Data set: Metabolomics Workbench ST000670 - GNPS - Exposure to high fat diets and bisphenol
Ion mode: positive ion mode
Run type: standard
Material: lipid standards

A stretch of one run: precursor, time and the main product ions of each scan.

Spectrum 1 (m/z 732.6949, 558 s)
88.1115,8 547.3353,4 696.5822,3 703.6948,18 716.6899,100 732.6947,59

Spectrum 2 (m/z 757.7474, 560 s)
100.1124,20 337.2414,5 355.2520,22 356.2540,16 373.2622,10 374.2648,9 416.3051,4 696.5907,19 697.5867,80 715.5978,3 745.7327,36 757.7407,100

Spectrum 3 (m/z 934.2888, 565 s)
225.0424,1 239.0954,3 285.0090,1 299.0623,4 341.0185,1 355.0707,9 359.0303,6 415.0374,1 429.0892,13 489.0551,1 503.1068,1 906.2591,26 934.2896,100

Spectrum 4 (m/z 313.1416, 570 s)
59.0639,7 65.0388,5 88.1159,18 91.0551,65 119.0838,5 149.0225,100 205.0757,6 205.0845,36 212.1368,9 261.1124,42 271.0615,7 313.1383,8

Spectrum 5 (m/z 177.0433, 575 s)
54.9897,16 59.0517,3 59.9335,3 71.9528,28 97.0858,4 98.9751,100 98.9851,14 116.9853,22 119.0263,8 134.9977,14 135.0194,9 142.0994,10 149.0227,87 159.0503,31 159.0796,26

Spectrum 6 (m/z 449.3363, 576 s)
59.0621,100 449.3372,87

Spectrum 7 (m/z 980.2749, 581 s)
221.0837,2 225.0424,1 239.0946,2 281.0508,4 291.2315,1 295.1030,2 299.0617,6 341.0178,2 355.0702,10 359.0282,3 369.1219,1 415.0363,2 429.0888,16 503.1071,13 655.4911,1 725.1614,1 963.2490,3 963.7269,14 977.1318,1 980.2739,100

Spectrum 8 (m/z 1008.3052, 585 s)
963.7264,21 986.2355,3 986.7131,100 987.2300,19 1008.3075,87

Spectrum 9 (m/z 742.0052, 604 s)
576.8443,1 577.8488,27 659.9277,11 742.0059,100

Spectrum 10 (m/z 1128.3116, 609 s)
221.0838,2 225.0419,1 239.0945,2 281.0507,2 295.1028,2 299.0614,3 341.0175,1 355.0700,12 359.0280,1 369.1214,1 415.0359,1 429.0885,14 503.1068,5 577.1245,2 651.1439,1 1095.2552,1 1111.2870,4 1124.6931,1 1128.3099,100

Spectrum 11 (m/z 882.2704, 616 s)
576.8012,1 577.8079,15 578.8146,16 579.8207,12 580.8288,7 581.8334,4 608.8588,1 609.8636,8 610.8712,9 611.8773,6 612.8854,3 613.8908,2 882.2683,100

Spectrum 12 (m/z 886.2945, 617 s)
580.8276,4 581.8347,47 582.8380,4 612.8832,2 613.8903,24 614.8942,2 882.2684,2 886.2946,100

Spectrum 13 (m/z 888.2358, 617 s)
580.8266,2 581.8346,31 582.8376,15 583.8403,13 613.8903,17 614.8933,7 615.8961,8 886.2950,42 888.2310,100

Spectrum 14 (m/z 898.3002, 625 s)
592.8314,1 593.8372,14 594.8430,17 595.8488,13 596.8551,8 597.8607,3 599.4990,2 601.5181,2 603.5314,1 608.8607,1 609.8636,9 610.8704,9 611.8774,6 612.8831,3 613.8902,1 881.7524,1 898.2958,100

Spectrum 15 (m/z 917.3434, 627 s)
610.9228,3 611.8784,14 612.8827,79 613.8895,57 614.8960,10 914.3984,3 917.3409,100

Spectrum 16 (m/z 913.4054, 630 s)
607.8507,7 608.8576,82 609.8644,100 610.8696,85 611.8762,57 612.8826,34 613.8873,14

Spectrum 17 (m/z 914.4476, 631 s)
608.8578,15 609.8644,94 610.8710,100 611.8769,81 612.8839,47 613.8898,19

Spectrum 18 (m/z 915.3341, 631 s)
609.8639,13 610.8691,71 611.8754,70 612.8815,48 613.8889,22 614.8919,3 912.3905,3 915.3242,100

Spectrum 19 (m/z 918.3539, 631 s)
610.8664,3 611.8802,9 612.8807,43 613.8860,100 614.8936,37 615.5069,9 615.6979,4 615.8925,10 915.3984,6 918.3404,84

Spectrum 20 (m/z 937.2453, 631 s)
612.8799,15 613.8868,100 614.8917,17 918.2677,3

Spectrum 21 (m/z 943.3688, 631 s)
612.8818,1 613.8879,14 614.8940,1 937.2644,13 943.3586,100

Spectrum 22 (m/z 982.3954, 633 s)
88.1132,4 923.3012,4 924.3033,4 957.3592,100 965.7299,4 982.3853,30

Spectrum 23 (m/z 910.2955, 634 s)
580.5376,1 581.5342,1 604.8323,1 605.8383,12 606.8448,15 607.8502,14 608.8578,12 609.8632,10 610.8706,7 611.8752,5 612.8814,3 613.8842,1 835.5165,1 849.5361,1 863.5826,1 907.3708,1 910.2953,100

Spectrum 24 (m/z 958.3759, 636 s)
59.0629,4 605.8365,2 606.8419,3 607.8536,3 608.8597,3 609.8603,2 610.8732,2 611.8792,2 612.8887,1 849.5328,1 863.5791,1 898.3254,1 910.2175,1 910.2969,16 910.6260,1 910.6657,1 910.7213,1 910.7482,1 910.7823,1 910.8328,1 913.7675,1 940.7638,1 941.7687,4 955.3120,1 958.3680,100

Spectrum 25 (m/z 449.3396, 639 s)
59.0623,100 102.1272,4

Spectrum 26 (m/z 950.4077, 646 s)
612.8848,2 613.8908,20 614.8909,2 644.9406,3 645.9467,41 646.9496,3 950.4073,100

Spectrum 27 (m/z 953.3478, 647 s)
613.8899,17 614.8926,2 644.9466,4 645.9481,37 646.9450,4 648.9529,3 864.5615,5 906.6465,3 950.3248,5 950.4064,78 953.3504,100

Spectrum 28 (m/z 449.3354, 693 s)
59.0621,100

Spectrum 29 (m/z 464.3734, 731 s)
74.0973,77 88.1130,12 102.1281,4 149.0229,8 171.1375,7 223.0623,2 359.0248,5 361.0278,4 391.2814,3 429.0857,7 429.3705,2 431.0869,8 447.1198,7 464.3720,100

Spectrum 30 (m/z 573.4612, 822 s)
59.0623,27 88.1122,1 356.2904,2 384.3163,2 413.2625,3 415.2723,2 471.2030,4 513.2751,1 538.4832,4 556.3452,2 556.4418,4 573.4636,100

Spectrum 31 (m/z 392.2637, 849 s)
71.0867,3 149.0228,100 150.0261,48 167.0333,13 168.0366,7 279.1586,3 280.1619,7

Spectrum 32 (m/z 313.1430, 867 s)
62.9831,5 91.0545,51 144.9840,3 149.0223,100 205.0856,21 226.9869,14 296.1906,5

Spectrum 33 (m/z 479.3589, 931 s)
88.1125,100 89.1157,22

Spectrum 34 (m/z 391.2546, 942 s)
149.0234,100 167.0335,11 279.1588,5

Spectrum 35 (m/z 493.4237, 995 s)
102.1278,100 103.1313,26 364.1746,4 420.2353,3 476.2986,8

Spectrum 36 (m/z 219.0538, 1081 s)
56.9665,7 56.9763,3 71.9531,6 98.9758,100 116.9856,39 134.9954,19 140.0014,4 153.0067,7 158.0107,4 158.9958,8 159.0309,15 177.0057,22 177.0418,39 195.0168,44 195.0529,26 209.0361,5

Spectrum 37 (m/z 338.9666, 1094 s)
98.9752,9 158.9958,7 177.0058,21 195.0162,30 198.9872,5 208.9633,3 219.0180,4 219.0529,4 237.0261,26 237.0641,5 253.0054,3 256.9635,12 274.9730,43 278.9657,4 279.0752,4 292.9845,100 307.0023,8 316.0032,3 335.0316,6 338.9665,43

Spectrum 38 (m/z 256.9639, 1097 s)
56.9658,9 71.9519,9 89.0356,5 98.9751,80 102.0908,4 112.9222,12 116.9856,35 127.0863,10 130.9324,19 131.0810,27 134.9964,17 148.9418,4 153.0045,4 154.9292,4 163.0759,11 164.0779,16 172.9436,25 173.1278,100 190.9524,25 195.0541,7 196.9158,5 208.9644,37 214.9557,9 215.1399,19 232.9640,17 233.0004,4 234.9776,7 240.1354,24 248.9937,3 250.9740,53 256.9641,64
